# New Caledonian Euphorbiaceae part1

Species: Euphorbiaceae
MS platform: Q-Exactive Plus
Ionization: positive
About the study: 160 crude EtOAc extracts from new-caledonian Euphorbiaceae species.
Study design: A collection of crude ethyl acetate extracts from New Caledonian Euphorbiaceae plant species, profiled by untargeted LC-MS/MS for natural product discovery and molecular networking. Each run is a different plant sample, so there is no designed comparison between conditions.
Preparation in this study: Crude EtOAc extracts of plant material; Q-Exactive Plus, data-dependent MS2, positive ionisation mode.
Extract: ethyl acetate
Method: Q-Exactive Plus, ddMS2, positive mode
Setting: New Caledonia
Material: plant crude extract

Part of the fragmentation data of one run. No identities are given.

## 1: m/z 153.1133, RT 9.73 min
<pre>
56.050(0.03)
58.066(0.06)
59.061(0.10)
68.050(0.10)
70.066(0.14)
71.061(0.12)
83.061(0.08)
85.076(0.09)
94.066(0.03)
95.061(0.30)
97.076(0.13)
109.076(0.11)
109.101(0.03)
110.072(0.15)
111.081(0.12)
111.092(0.36)
112.087(0.81)
113.095(0.03)
122.071(0.03)
135.091(0.07)
136.087(0.53)
153.113(1.00)
</pre>

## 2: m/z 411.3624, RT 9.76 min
<pre>
55.055(0.25)
57.071(0.19)
69.070(0.39)
71.086(0.16)
81.070(0.67)
83.086(1.00)
85.102(0.06)
93.070(0.07)
95.086(0.13)
97.065(0.45)
97.102(0.17)
107.049(0.09)
107.086(0.10)
109.065(0.33)
109.101(0.08)
121.101(0.07)
123.117(0.07)
135.117(0.08)
145.101(0.06)
157.101(0.11)
163.148(0.06)
411.362(0.83)
</pre>

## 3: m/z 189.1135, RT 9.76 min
<pre>
63.974(0.28)
66.034(0.15)
67.030(0.14)
80.050(0.12)
81.045(0.04)
95.086(0.04)
105.070(0.04)
107.061(0.63)
108.056(0.10)
119.086(0.05)
120.055(0.03)
122.071(0.04)
133.101(0.04)
147.066(0.14)
147.079(0.09)
148.087(1.00)
149.082(0.24)
150.090(0.12)
161.082(0.05)
172.086(0.03)
173.083(0.03)
189.113(0.59)
</pre>

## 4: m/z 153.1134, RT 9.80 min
<pre>
56.050(0.03)
58.066(0.06)
59.061(0.08)
68.050(0.07)
70.066(0.13)
71.061(0.11)
82.065(0.03)
85.076(0.10)
95.061(0.32)
96.081(0.06)
97.076(0.08)
109.076(0.12)
110.072(0.17)
111.080(0.12)
111.092(0.31)
112.087(0.82)
122.071(0.03)
126.103(0.03)
135.092(0.09)
136.087(0.64)
137.107(0.07)
153.113(1.00)
</pre>

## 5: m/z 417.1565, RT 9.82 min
<pre>
98.096(0.28)
150.068(0.18)
151.075(0.43)
182.153(0.16)
191.107(0.09)
417.157(1.00)
</pre>

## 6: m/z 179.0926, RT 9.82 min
<pre>
56.014(0.21)
68.050(0.07)
95.061(0.23)
96.056(0.04)
97.040(0.14)
97.076(0.02)
105.070(0.04)
109.076(0.02)
110.071(0.06)
120.056(0.04)
123.080(0.01)
136.087(0.08)
137.082(1.00)
138.086(0.02)
138.103(0.07)
139.097(0.02)
149.119(0.02)
151.097(0.01)
161.082(0.05)
161.133(0.02)
162.102(0.04)
179.093(0.14)
</pre>

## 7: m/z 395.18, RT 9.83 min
<pre>
57.070(0.04)
69.071(0.03)
71.086(0.02)
81.070(0.04)
83.086(0.01)
85.065(0.01)
85.102(0.01)
95.086(0.05)
96.081(0.03)
98.097(1.00)
99.100(0.04)
109.101(0.03)
121.101(0.02)
133.101(0.03)
145.101(0.04)
147.117(0.03)
159.117(0.04)
173.133(0.01)
182.154(0.17)
294.092(0.02)
311.117(0.51)
312.120(0.06)
</pre>

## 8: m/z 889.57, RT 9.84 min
<pre>
476.213(0.25)
477.219(0.20)
503.243(0.52)
504.248(0.71)
505.250(0.24)
515.242(0.20)
516.248(0.30)
522.261(0.40)
531.239(0.47)
532.242(0.93)
533.245(0.31)
549.248(0.52)
550.253(1.00)
551.258(0.41)
559.233(0.28)
560.237(0.56)
591.260(0.25)
592.264(0.56)
593.265(0.23)
609.268(0.43)
610.274(0.72)
611.277(0.27)
</pre>

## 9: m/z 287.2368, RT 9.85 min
<pre>
81.070(0.41)
93.070(0.19)
95.086(0.33)
105.070(0.11)
107.086(0.23)
109.101(0.19)
119.086(0.15)
121.101(0.22)
131.085(0.08)
133.101(0.10)
135.117(0.18)
145.101(0.10)
147.117(0.18)
173.133(0.17)
205.158(0.10)
213.163(0.10)
229.195(0.61)
231.174(0.21)
235.896(0.08)
243.211(0.25)
269.226(0.62)
287.237(1.00)
</pre>

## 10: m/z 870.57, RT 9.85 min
<pre>
459.218(0.16)
460.224(0.06)
461.233(0.04)
491.245(0.02)
492.252(0.04)
505.221(0.03)
519.239(0.09)
520.245(0.03)
531.240(0.06)
532.245(0.05)
533.255(1.00)
534.258(0.02)
560.242(0.03)
561.248(0.01)
564.229(0.01)
565.283(0.02)
575.265(0.01)
577.245(0.03)
591.259(0.03)
592.268(0.36)
593.276(0.98)
</pre>

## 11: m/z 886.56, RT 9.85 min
<pre>
475.211(0.32)
477.225(0.14)
485.234(0.20)
492.255(0.09)
502.236(0.11)
503.245(0.93)
515.245(0.31)
521.259(0.40)
531.239(1.00)
535.231(0.10)
536.242(0.12)
547.234(0.29)
548.241(0.32)
549.250(0.99)
550.257(0.20)
559.234(0.55)
563.265(0.12)
577.244(0.14)
591.260(0.64)
607.255(0.11)
608.262(0.13)
609.271(0.90)
</pre>

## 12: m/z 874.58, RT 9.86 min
<pre>
165.092(0.03)
459.218(0.05)
460.222(0.11)
461.228(0.13)
462.232(0.07)
463.240(0.03)
492.256(0.03)
493.256(0.04)
494.257(0.03)
519.235(0.02)
520.242(0.05)
521.249(0.06)
533.256(0.32)
534.259(0.89)
535.262(0.85)
536.264(0.19)
562.252(0.03)
592.270(0.05)
593.274(0.39)
594.279(1.00)
595.283(0.92)
596.286(0.22)
</pre>

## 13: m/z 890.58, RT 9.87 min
<pre>
476.214(0.31)
477.218(0.33)
503.243(0.38)
504.248(0.74)
505.251(0.71)
516.248(0.32)
517.250(0.26)
522.263(0.36)
523.264(0.33)
531.239(0.33)
532.242(0.88)
533.246(0.84)
549.247(0.50)
550.253(0.95)
551.257(1.00)
552.261(0.40)
560.238(0.51)
561.240(0.54)
592.264(0.52)
593.266(0.57)
610.273(0.79)
611.277(0.91)
</pre>

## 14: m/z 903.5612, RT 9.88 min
<pre>
459.220(0.39)
491.199(0.35)
492.202(0.35)
501.230(0.32)
503.247(0.51)
505.223(0.23)
519.239(0.89)
520.246(0.43)
531.240(0.53)
532.245(0.24)
533.257(0.43)
537.255(0.61)
538.261(0.30)
547.233(0.60)
551.228(0.24)
564.236(0.23)
565.244(1.00)
566.250(0.42)
591.262(0.28)
592.269(0.42)
607.254(0.40)
625.265(0.40)
</pre>

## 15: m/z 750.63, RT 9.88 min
<pre>
81.071(0.02)
94.074(0.01)
133.102(0.01)
220.232(0.01)
251.237(0.01)
394.096(0.01)
394.373(0.01)
538.290(0.01)
724.784(0.01)
750.630(1.00)
</pre>

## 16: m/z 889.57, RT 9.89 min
<pre>
476.214(0.34)
503.244(0.54)
504.248(0.81)
505.254(0.24)
515.243(0.22)
516.248(0.33)
521.259(0.27)
522.263(0.33)
531.239(0.53)
532.242(0.90)
533.246(0.30)
549.248(0.65)
550.253(1.00)
551.258(0.47)
559.234(0.30)
560.237(0.61)
591.260(0.29)
592.264(0.61)
593.265(0.21)
609.270(0.47)
610.274(0.87)
611.277(0.27)
</pre>

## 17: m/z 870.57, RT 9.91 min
<pre>
459.218(0.15)
460.225(0.07)
461.233(0.04)
473.236(0.01)
491.245(0.02)
492.253(0.04)
505.220(0.02)
517.220(0.01)
519.239(0.08)
520.245(0.03)
531.240(0.06)
532.246(0.05)
533.256(1.00)
534.258(0.02)
560.242(0.02)
561.249(0.01)
564.230(0.01)
565.284(0.02)
577.245(0.03)
591.260(0.02)
592.269(0.34)
593.277(0.94)
</pre>

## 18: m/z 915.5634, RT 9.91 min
<pre>
459.218(0.08)
475.211(0.16)
476.220(0.17)
503.247(0.10)
531.240(0.70)
532.244(0.22)
533.255(0.11)
535.233(0.17)
536.240(0.08)
548.242(0.18)
549.250(1.00)
550.254(0.22)
559.232(0.07)
577.246(0.97)
578.248(0.26)
591.262(0.47)
592.266(0.17)
607.259(0.09)
608.264(0.35)
609.272(0.83)
610.275(0.20)
637.266(0.38)
</pre>

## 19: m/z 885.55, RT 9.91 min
<pre>
475.211(0.17)
476.214(0.05)
477.224(0.07)
487.212(0.05)
491.205(0.06)
501.230(0.20)
502.240(0.09)
503.246(0.72)
519.243(0.09)
521.260(0.15)
531.241(0.13)
534.226(0.10)
535.227(0.09)
547.235(1.00)
548.241(0.21)
549.250(0.32)
575.230(0.06)
579.262(0.24)
591.263(0.05)
607.256(0.39)
608.264(0.18)
609.273(0.08)
</pre>

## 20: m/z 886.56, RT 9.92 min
<pre>
475.212(0.31)
477.225(0.14)
485.235(0.17)
502.238(0.10)
503.245(0.91)
515.245(0.32)
517.224(0.09)
521.260(0.41)
531.240(1.00)
535.232(0.11)
536.242(0.11)
547.235(0.25)
548.242(0.31)
549.251(0.97)
550.258(0.19)
559.235(0.59)
563.266(0.13)
577.245(0.16)
591.261(0.67)
607.256(0.10)
608.263(0.16)
609.272(0.93)
</pre>

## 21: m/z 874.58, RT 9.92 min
<pre>
459.217(0.04)
460.222(0.12)
461.227(0.13)
462.234(0.09)
463.240(0.03)
492.250(0.03)
493.256(0.04)
494.260(0.02)
506.220(0.02)
520.242(0.04)
521.247(0.05)
522.254(0.03)
533.255(0.29)
534.259(0.84)
535.262(0.82)
536.265(0.18)
579.252(0.02)
592.269(0.06)
593.274(0.39)
594.279(1.00)
595.283(0.94)
596.285(0.24)
</pre>

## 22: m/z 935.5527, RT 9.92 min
<pre>
239.154(0.16)
253.133(0.15)
267.150(0.21)
491.204(0.43)
492.215(0.26)
493.222(0.22)
501.234(0.20)
503.253(0.23)
519.241(0.51)
521.215(0.18)
535.241(0.21)
537.217(0.23)
551.231(0.40)
552.235(0.15)
563.231(0.19)
564.238(0.25)
565.245(1.00)
566.248(0.26)
579.225(0.16)
595.259(0.19)
623.252(0.38)
624.259(0.21)
</pre>

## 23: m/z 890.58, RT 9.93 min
<pre>
476.214(0.28)
477.219(0.32)
503.244(0.40)
504.248(0.81)
505.253(0.64)
516.248(0.32)
517.252(0.26)
522.263(0.37)
523.266(0.33)
531.240(0.30)
532.243(0.91)
533.246(0.87)
549.248(0.44)
550.253(1.00)
551.257(0.99)
552.262(0.35)
560.238(0.52)
561.241(0.51)
592.264(0.49)
593.267(0.61)
610.274(0.71)
611.277(0.83)
</pre>

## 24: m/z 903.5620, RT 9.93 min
<pre>
459.219(0.51)
460.227(0.26)
491.200(0.35)
492.212(0.24)
501.231(0.31)
503.250(0.46)
519.241(1.00)
520.247(0.49)
531.241(0.77)
532.248(0.21)
533.258(0.59)
537.254(0.55)
547.235(0.54)
564.237(0.24)
565.245(0.96)
566.249(0.44)
591.263(0.36)
592.270(0.79)
593.258(0.27)
597.273(0.28)
607.255(0.33)
625.265(0.31)
</pre>

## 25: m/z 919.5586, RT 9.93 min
<pre>
475.212(0.38)
476.220(0.19)
519.244(0.24)
535.236(0.50)
536.239(0.20)
547.236(0.58)
548.240(0.30)
549.252(0.66)
550.256(0.16)
563.227(0.19)
565.249(0.16)
575.230(0.26)
579.266(0.23)
580.247(0.14)
581.244(0.25)
593.240(0.16)
607.257(0.69)
608.264(1.00)
609.269(0.23)
613.262(0.15)
623.253(0.17)
641.262(0.23)
</pre>

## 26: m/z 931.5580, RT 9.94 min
<pre>
69.071(0.12)
475.210(0.14)
491.205(0.14)
501.234(0.18)
503.249(0.41)
519.243(0.31)
520.250(0.12)
531.245(0.18)
537.252(0.38)
538.260(0.16)
547.234(1.00)
548.239(0.30)
557.221(0.11)
565.246(0.44)
566.250(0.17)
575.229(0.35)
579.265(0.16)
593.240(0.27)
607.256(0.52)
625.268(0.30)
635.252(0.22)
653.265(0.12)
</pre>

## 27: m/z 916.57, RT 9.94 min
<pre>
69.071(0.10)
459.216(0.10)
475.211(0.16)
476.217(0.17)
477.226(0.11)
531.240(0.62)
532.244(0.43)
533.253(0.13)
535.235(0.18)
536.238(0.10)
548.243(0.12)
549.250(1.00)
550.253(0.51)
577.245(0.84)
578.249(0.49)
591.261(0.35)
592.265(0.32)
608.263(0.35)
609.271(0.85)
610.275(0.39)
637.266(0.34)
638.270(0.20)
</pre>

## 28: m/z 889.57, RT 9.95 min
<pre>
476.214(0.30)
503.244(0.55)
504.248(0.79)
505.253(0.25)
516.249(0.32)
521.258(0.24)
522.263(0.40)
531.239(0.53)
532.243(0.97)
533.247(0.32)
549.249(0.62)
550.254(1.00)
551.259(0.49)
559.234(0.29)
560.238(0.59)
561.241(0.20)
591.261(0.27)
592.264(0.60)
593.267(0.25)
609.270(0.46)
610.275(0.86)
611.278(0.34)
</pre>

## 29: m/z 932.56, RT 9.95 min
<pre>
475.210(0.17)
501.230(0.27)
503.249(0.36)
504.253(0.21)
519.241(0.37)
520.246(0.23)
531.239(0.21)
537.251(0.36)
538.258(0.24)
547.235(1.00)
548.239(0.64)
549.250(0.16)
565.246(0.40)
566.247(0.28)
575.229(0.31)
576.234(0.27)
593.239(0.30)
594.246(0.21)
607.256(0.56)
608.260(0.32)
625.266(0.25)
626.264(0.18)
</pre>

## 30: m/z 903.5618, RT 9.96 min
<pre>
459.219(0.58)
460.223(0.54)
503.247(0.46)
504.254(0.37)
519.241(1.00)
520.245(0.93)
531.240(0.86)
532.245(0.56)
533.258(0.72)
534.265(0.36)
537.253(0.75)
538.259(0.43)
547.234(0.65)
548.236(0.42)
565.245(0.85)
566.249(0.68)
591.263(0.38)
592.269(0.95)
593.270(0.52)
597.271(0.46)
607.254(0.36)
625.264(0.54)
</pre>

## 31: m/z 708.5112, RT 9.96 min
<pre>
57.071(0.06)
383.142(0.11)
384.144(0.04)
439.204(0.49)
440.207(0.15)
441.211(0.02)
495.266(1.00)
496.270(0.33)
497.275(0.05)
551.328(0.12)
552.331(0.04)
</pre>

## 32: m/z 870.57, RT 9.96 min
<pre>
69.071(0.01)
459.218(0.16)
460.224(0.07)
461.233(0.03)
491.245(0.02)
492.253(0.04)
505.219(0.03)
517.218(0.01)
519.239(0.08)
520.245(0.03)
531.240(0.05)
532.246(0.04)
533.255(1.00)
534.259(0.03)
560.242(0.03)
561.249(0.01)
564.231(0.01)
565.284(0.02)
577.246(0.03)
591.260(0.02)
592.269(0.36)
593.276(0.98)
</pre>

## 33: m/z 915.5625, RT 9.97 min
<pre>
69.071(0.08)
459.216(0.07)
475.210(0.17)
476.219(0.11)
503.251(0.10)
531.240(0.60)
532.244(0.17)
533.260(0.09)
535.234(0.17)
548.241(0.14)
549.250(1.00)
550.254(0.24)
559.231(0.07)
577.245(1.00)
578.248(0.24)
591.261(0.36)
592.265(0.16)
607.256(0.09)
608.263(0.37)
609.271(0.77)
610.276(0.16)
637.266(0.31)
</pre>

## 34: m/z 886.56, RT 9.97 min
<pre>
420.231(0.08)
475.212(0.31)
477.225(0.13)
485.234(0.18)
502.237(0.10)
503.245(0.84)
515.245(0.33)
517.224(0.09)
521.260(0.40)
531.240(0.96)
535.232(0.11)
536.241(0.12)
547.234(0.22)
548.241(0.29)
549.250(1.00)
550.257(0.19)
559.234(0.59)
563.266(0.13)
577.245(0.15)
591.261(0.65)
608.263(0.18)
609.271(0.89)
</pre>

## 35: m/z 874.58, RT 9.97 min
<pre>
459.219(0.05)
460.222(0.13)
461.226(0.15)
462.234(0.08)
463.240(0.03)
492.251(0.03)
493.256(0.03)
520.241(0.05)
521.246(0.05)
522.250(0.02)
533.255(0.32)
534.258(0.94)
535.261(0.89)
536.264(0.21)
561.247(0.03)
562.252(0.03)
579.250(0.02)
592.269(0.06)
593.274(0.43)
594.279(1.00)
595.282(1.00)
596.285(0.26)
</pre>

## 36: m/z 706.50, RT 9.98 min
<pre>
57.071(0.05)
383.141(0.12)
439.204(0.48)
440.208(0.07)
495.266(1.00)
496.271(0.19)
551.330(0.11)
552.336(0.01)
</pre>

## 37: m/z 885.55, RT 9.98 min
<pre>
69.071(0.05)
475.210(0.19)
477.223(0.06)
491.205(0.06)
501.230(0.18)
502.242(0.08)
503.246(0.65)
519.243(0.09)
521.260(0.16)
531.240(0.12)
534.227(0.09)
535.228(0.10)
547.235(1.00)
548.240(0.22)
549.251(0.34)
575.230(0.06)
579.262(0.21)
591.263(0.06)
606.248(0.05)
607.256(0.37)
608.263(0.19)
609.271(0.08)
</pre>

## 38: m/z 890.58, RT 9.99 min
<pre>
476.215(0.33)
477.219(0.30)
503.244(0.40)
504.248(0.75)
505.253(0.67)
516.248(0.36)
517.252(0.30)
522.262(0.41)
523.267(0.34)
531.241(0.31)
532.243(0.94)
533.246(0.88)
549.248(0.45)
550.253(1.00)
551.258(0.97)
552.262(0.34)
560.238(0.55)
561.241(0.54)
592.264(0.48)
593.267(0.63)
610.274(0.73)
611.278(0.86)
</pre>

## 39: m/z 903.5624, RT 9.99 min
<pre>
459.219(0.42)
460.227(0.34)
491.201(0.31)
492.202(0.29)
501.229(0.27)
503.250(0.42)
519.242(1.00)
520.246(0.48)
531.241(0.69)
533.259(0.47)
537.255(0.60)
538.259(0.25)
547.235(0.60)
564.233(0.24)
565.245(1.00)
566.249(0.44)
591.263(0.34)
592.270(0.72)
593.251(0.28)
597.273(0.37)
607.256(0.32)
625.267(0.35)
</pre>

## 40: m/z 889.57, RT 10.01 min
<pre>
476.214(0.28)
486.239(0.22)
503.244(0.48)
504.249(0.79)
505.254(0.21)
515.244(0.21)
516.248(0.32)
521.260(0.23)
522.263(0.38)
531.240(0.51)
532.243(0.94)
533.247(0.31)
549.249(0.66)
550.254(1.00)
551.258(0.52)
559.235(0.34)
560.237(0.56)
591.261(0.26)
592.264(0.62)
609.270(0.46)
610.274(0.83)
611.277(0.29)
</pre>

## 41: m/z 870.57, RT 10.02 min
<pre>
69.070(0.01)
459.218(0.15)
460.225(0.07)
461.234(0.03)
491.246(0.02)
492.253(0.04)
505.220(0.03)
519.239(0.09)
520.245(0.03)
531.240(0.06)
532.246(0.04)
533.255(1.00)
534.258(0.02)
560.241(0.02)
561.249(0.01)
564.232(0.01)
565.283(0.02)
575.266(0.01)
577.246(0.03)
591.260(0.03)
592.269(0.36)
593.276(0.95)
</pre>

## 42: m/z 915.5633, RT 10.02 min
<pre>
69.071(0.07)
475.211(0.14)
476.220(0.12)
477.227(0.06)
503.247(0.09)
521.250(0.06)
531.240(0.44)
532.248(0.13)
535.233(0.18)
548.240(0.14)
549.251(0.96)
550.253(0.24)
577.245(1.00)
578.248(0.24)
591.262(0.31)
592.265(0.12)
607.255(0.08)
608.264(0.38)
609.271(0.72)
610.277(0.18)
637.267(0.32)
638.276(0.08)
</pre>

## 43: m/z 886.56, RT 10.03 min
<pre>
475.213(0.32)
477.226(0.14)
485.235(0.20)
492.256(0.09)
502.238(0.12)
503.246(0.95)
515.245(0.34)
521.260(0.43)
531.240(0.99)
535.231(0.10)
536.242(0.12)
547.235(0.31)
548.242(0.33)
549.251(1.00)
550.258(0.20)
559.235(0.58)
563.267(0.14)
577.246(0.17)
591.261(0.67)
607.256(0.11)
608.263(0.19)
609.272(0.93)
</pre>

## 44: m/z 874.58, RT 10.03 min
<pre>
459.220(0.05)
460.223(0.14)
461.228(0.13)
462.233(0.07)
463.239(0.03)
492.253(0.02)
493.256(0.04)
494.262(0.02)
506.218(0.02)
519.239(0.03)
520.241(0.05)
521.246(0.05)
533.256(0.29)
534.259(0.85)
535.262(0.87)
536.265(0.18)
566.289(0.02)
592.268(0.06)
593.274(0.43)
594.279(1.00)
595.283(0.99)
596.286(0.24)
</pre>

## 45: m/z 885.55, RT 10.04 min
<pre>
69.071(0.05)
475.208(0.15)
477.220(0.05)
487.210(0.05)
491.203(0.07)
501.230(0.17)
502.239(0.07)
503.245(0.64)
519.243(0.08)
521.261(0.12)
529.222(0.05)
531.239(0.09)
534.224(0.10)
535.237(0.06)
546.225(0.06)
547.234(1.00)
548.240(0.22)
549.250(0.28)
575.229(0.06)
579.261(0.23)
607.255(0.36)
608.261(0.15)
</pre>

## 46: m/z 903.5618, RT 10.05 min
<pre>
69.070(0.26)
459.220(0.28)
460.225(0.27)
491.199(0.42)
492.210(0.25)
501.224(0.24)
503.247(0.55)
519.241(0.82)
520.246(0.33)
531.240(0.38)
533.256(0.46)
537.250(0.61)
538.257(0.29)
547.233(0.62)
564.229(0.28)
565.244(1.00)
566.248(0.43)
591.268(0.28)
592.266(0.49)
607.256(0.35)
624.256(0.29)
625.268(0.30)
</pre>

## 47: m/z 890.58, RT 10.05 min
<pre>
476.214(0.31)
477.219(0.31)
503.244(0.33)
504.248(0.78)
505.252(0.61)
516.247(0.34)
517.250(0.27)
522.263(0.37)
523.268(0.26)
531.237(0.25)
532.243(0.85)
533.246(0.88)
549.247(0.40)
550.253(1.00)
551.257(0.92)
552.263(0.34)
560.236(0.46)
561.240(0.54)
592.263(0.55)
593.266(0.67)
610.273(0.65)
611.277(0.82)
</pre>

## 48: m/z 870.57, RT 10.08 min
<pre>
69.071(0.01)
459.218(0.17)
460.225(0.08)
461.232(0.04)
487.259(0.01)
491.245(0.03)
492.253(0.04)
505.221(0.03)
519.239(0.10)
520.244(0.03)
531.240(0.08)
532.245(0.05)
533.255(1.00)
534.256(0.03)
560.240(0.03)
561.248(0.01)
564.229(0.01)
565.285(0.02)
577.245(0.03)
591.260(0.04)
592.268(0.37)
593.276(1.00)
</pre>

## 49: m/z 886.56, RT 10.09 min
<pre>
475.211(0.31)
477.226(0.15)
485.234(0.16)
501.229(0.11)
502.238(0.12)
503.245(0.92)
515.245(0.32)
521.259(0.40)
531.239(0.92)
535.231(0.12)
536.241(0.14)
547.234(0.42)
548.240(0.31)
549.250(1.00)
550.257(0.22)
559.234(0.58)
563.266(0.12)
577.244(0.13)
591.260(0.67)
607.255(0.15)
608.263(0.20)
609.270(0.92)
</pre>

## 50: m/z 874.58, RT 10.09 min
<pre>
81.070(0.05)
107.086(0.02)
121.102(0.02)
165.091(0.10)
459.216(0.03)
460.220(0.14)
461.228(0.12)
462.233(0.07)
493.251(0.05)
520.247(0.04)
521.243(0.06)
533.254(0.30)
534.258(0.93)
535.261(0.94)
536.265(0.18)
562.250(0.02)
592.265(0.08)
593.273(0.42)
594.278(0.95)
595.281(1.00)
596.287(0.23)
597.285(0.02)
</pre>

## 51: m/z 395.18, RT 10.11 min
<pre>
57.071(0.04)
64.074(0.02)
64.078(0.09)
69.070(0.02)
81.070(0.05)
83.086(0.03)
95.086(0.04)
96.081(0.03)
98.097(1.00)
99.100(0.04)
109.101(0.01)
133.101(0.03)
145.101(0.03)
147.117(0.03)
159.117(0.04)
161.133(0.01)
173.132(0.01)
182.154(0.15)
311.117(0.54)
312.120(0.06)
329.198(0.02)
395.175(0.04)
</pre>

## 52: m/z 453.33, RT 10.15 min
<pre>
71.086(0.05)
95.086(0.06)
187.036(0.32)
201.865(0.05)
208.883(0.25)
226.893(0.32)
269.823(0.05)
280.868(0.07)
285.815(0.28)
287.832(0.15)
290.798(0.06)
291.804(0.20)
308.807(0.75)
309.815(0.20)
318.792(1.00)
325.811(0.29)
326.819(0.21)
336.803(1.00)
359.817(0.07)
363.789(0.14)
381.800(0.16)
453.332(0.13)
</pre>

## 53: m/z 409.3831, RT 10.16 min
<pre>
69.070(0.36)
81.070(0.56)
83.086(0.10)
95.086(0.96)
97.101(0.09)
107.086(0.20)
109.101(1.00)
111.117(0.20)
119.086(0.10)
121.101(0.26)
123.117(0.52)
135.116(0.29)
137.132(0.42)
147.117(0.25)
149.132(0.33)
161.133(0.17)
163.148(0.10)
191.179(0.09)
203.179(0.26)
205.195(0.16)
217.195(0.15)
409.382(0.15)
</pre>

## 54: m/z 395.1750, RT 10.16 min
<pre>
57.070(0.04)
64.006(0.11)
69.070(0.02)
81.070(0.03)
85.065(0.02)
93.070(0.03)
95.086(0.03)
96.081(0.02)
98.097(1.00)
99.100(0.03)
105.070(0.01)
107.086(0.02)
133.100(0.02)
145.101(0.01)
147.117(0.02)
159.116(0.02)
173.132(0.03)
182.154(0.14)
294.089(0.01)
311.117(0.51)
312.119(0.06)
395.173(0.03)
</pre>

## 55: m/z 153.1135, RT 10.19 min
<pre>
56.050(0.04)
59.061(0.05)
68.050(0.04)
70.066(0.19)
71.061(0.05)
72.045(0.05)
83.061(0.10)
85.076(0.11)
93.070(0.03)
95.061(0.30)
97.076(0.05)
109.076(0.10)
110.071(0.21)
111.080(0.11)
111.092(0.31)
112.087(0.77)
113.096(0.03)
122.072(0.04)
135.092(0.03)
136.087(0.61)
137.107(0.05)
153.113(1.00)
</pre>

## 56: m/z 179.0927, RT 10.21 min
<pre>
56.014(0.21)
68.050(0.06)
95.061(0.29)
96.056(0.06)
97.040(0.16)
97.076(0.04)
105.070(0.04)
110.071(0.06)
120.056(0.05)
121.076(0.02)
122.071(0.02)
136.087(0.07)
137.082(1.00)
137.107(0.02)
138.086(0.05)
138.102(0.06)
149.120(0.03)
155.974(0.02)
161.082(0.05)
161.132(0.02)
162.103(0.07)
179.093(0.16)
</pre>

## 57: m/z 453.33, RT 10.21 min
<pre>
57.071(0.06)
63.972(0.45)
71.086(0.05)
187.037(0.24)
208.883(0.20)
226.894(0.21)
280.867(0.07)
285.816(0.25)
287.832(0.11)
290.797(0.11)
291.805(0.18)
307.798(0.05)
308.808(0.63)
309.816(0.13)
318.792(0.91)
319.797(0.06)
325.810(0.27)
326.816(0.21)
336.802(1.00)
363.789(0.13)
381.800(0.12)
453.334(0.20)
</pre>

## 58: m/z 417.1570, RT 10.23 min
<pre>
98.097(0.25)
144.982(0.03)
150.068(0.06)
151.075(0.20)
182.154(0.04)
212.910(0.03)
217.120(0.04)
280.837(0.03)
382.395(0.02)
385.234(0.03)
417.157(1.00)
</pre>

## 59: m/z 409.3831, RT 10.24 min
<pre>
67.055(0.09)
69.071(0.26)
81.070(0.55)
95.086(1.00)
107.086(0.22)
109.101(0.58)
111.117(0.11)
119.086(0.08)
121.101(0.38)
123.117(0.38)
133.101(0.09)
135.117(0.23)
137.132(0.70)
147.117(0.18)
149.132(0.36)
151.148(0.07)
161.133(0.11)
163.148(0.12)
189.163(0.08)
217.196(0.06)
231.211(0.21)
259.244(0.09)
</pre>

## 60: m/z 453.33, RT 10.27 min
<pre>
187.036(0.23)
208.883(0.19)
226.894(0.24)
269.822(0.04)
285.815(0.20)
287.832(0.11)
291.805(0.16)
307.800(0.05)
308.808(0.61)
309.815(0.11)
313.811(0.05)
318.792(1.00)
319.797(0.05)
325.809(0.25)
326.819(0.14)
336.803(0.90)
343.822(0.05)
354.813(0.05)
359.818(0.05)
363.789(0.15)
381.799(0.14)
453.334(0.21)
</pre>
